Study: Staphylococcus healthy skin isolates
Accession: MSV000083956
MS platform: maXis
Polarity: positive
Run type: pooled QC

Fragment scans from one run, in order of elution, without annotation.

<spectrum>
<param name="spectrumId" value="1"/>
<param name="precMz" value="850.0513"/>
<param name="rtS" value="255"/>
<Mz>850.0516 809.0056 808.0023 807.9167 675.9728 655.9879 583.9697 563.9774 543.9738 451.9500 431.9389 359.9492 248.9195 219.1110</Mz>
<I>0.57 0.20 1.00 0.17 0.13 0.10 0.09 0.08 0.08 0.08 0.08 0.07 0.06 0.06</I>
</spectrum>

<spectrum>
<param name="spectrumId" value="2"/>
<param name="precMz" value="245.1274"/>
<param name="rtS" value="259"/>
<Mz>239.0407 172.2354</Mz>
<I>1.00 0.58</I>
</spectrum>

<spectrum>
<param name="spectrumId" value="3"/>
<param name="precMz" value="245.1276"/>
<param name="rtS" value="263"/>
<Mz>245.1243 221.0275 198.0686 143.0644</Mz>
<I>1.00 0.04 0.27 0.13</I>
</spectrum>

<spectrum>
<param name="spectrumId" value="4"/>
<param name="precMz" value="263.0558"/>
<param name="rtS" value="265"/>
<Mz>263.0536 261.0524 245.1670 227.1073</Mz>
<I>1.00 0.17 0.32 0.17</I>
</spectrum>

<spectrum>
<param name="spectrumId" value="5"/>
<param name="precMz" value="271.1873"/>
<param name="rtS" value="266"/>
<Mz>271.1875 249.1636 225.2235 211.1501 198.1276 175.0594</Mz>
<I>1.00 0.04 0.10 0.12 0.15 0.17</I>
</spectrum>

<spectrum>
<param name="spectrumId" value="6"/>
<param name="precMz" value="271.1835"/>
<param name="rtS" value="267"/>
<Mz>271.1841 264.9199 234.0150 225.0348 211.1441 158.1155 109.0629</Mz>
<I>1.00 0.09 0.08 0.12 0.28 0.12 0.11</I>
</spectrum>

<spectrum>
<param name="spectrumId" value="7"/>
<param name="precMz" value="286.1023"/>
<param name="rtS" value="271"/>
<Mz>279.8347 269.0952 268.0978 268.0605 268.0338 261.8659 229.0997 212.0999 201.1167 163.1529 109.1034</Mz>
<I>0.06 0.11 1.00 0.20 0.06 0.05 0.06 0.06 0.07 0.07 0.04</I>
</spectrum>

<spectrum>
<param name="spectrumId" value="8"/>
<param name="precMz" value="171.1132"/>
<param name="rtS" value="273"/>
<Mz>171.1096 111.0790 88.9403</Mz>
<I>1.00 0.21 0.25</I>
</spectrum>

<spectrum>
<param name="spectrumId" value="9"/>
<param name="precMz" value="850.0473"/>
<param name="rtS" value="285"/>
<Mz>850.0555 809.0148 808.9946 807.9965 807.8763 675.9772 655.9733 543.9610 543.9019 349.9803 319.9291 281.9676 246.9369 164.9539</Mz>
<I>0.45 0.24 0.24 1.00 0.09 0.16 0.10 0.09 0.07 0.08 0.12 0.09 0.10 0.07</I>
</spectrum>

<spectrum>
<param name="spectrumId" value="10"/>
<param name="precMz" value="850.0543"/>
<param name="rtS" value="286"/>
<Mz>850.0547 809.9841 809.0047 808.0036 675.9777 675.9432 655.9624 583.9492 563.9747 451.9371 432.9506 404.9287 245.9362 236.9605</Mz>
<I>0.28 0.06 0.21 1.00 0.07 0.05 0.07 0.05 0.06 0.05 0.05 0.06 0.06 0.07</I>
</spectrum>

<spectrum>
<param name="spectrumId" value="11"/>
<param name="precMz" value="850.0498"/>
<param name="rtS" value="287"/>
<Mz>850.0566 810.0124 809.0010 808.0010 695.9832 655.9731 563.9404 543.9642 495.9547 359.9317 347.9928 299.9073 291.0995 266.9306</Mz>
<I>0.47 0.06 0.27 1.00 0.07 0.06 0.07 0.08 0.07 0.06 0.08 0.06 0.07 0.07</I>
</spectrum>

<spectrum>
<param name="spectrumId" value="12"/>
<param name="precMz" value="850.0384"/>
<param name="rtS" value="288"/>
<Mz>850.0366 809.0076 808.0039 807.8801 807.7898 675.9783 655.9830 563.9665 451.9830 372.9576 319.9347 318.9820 280.9354 236.9395</Mz>
<I>0.41 0.20 1.00 0.11 0.06 0.14 0.05 0.05 0.05 0.07 0.12 0.05 0.07 0.06</I>
</spectrum>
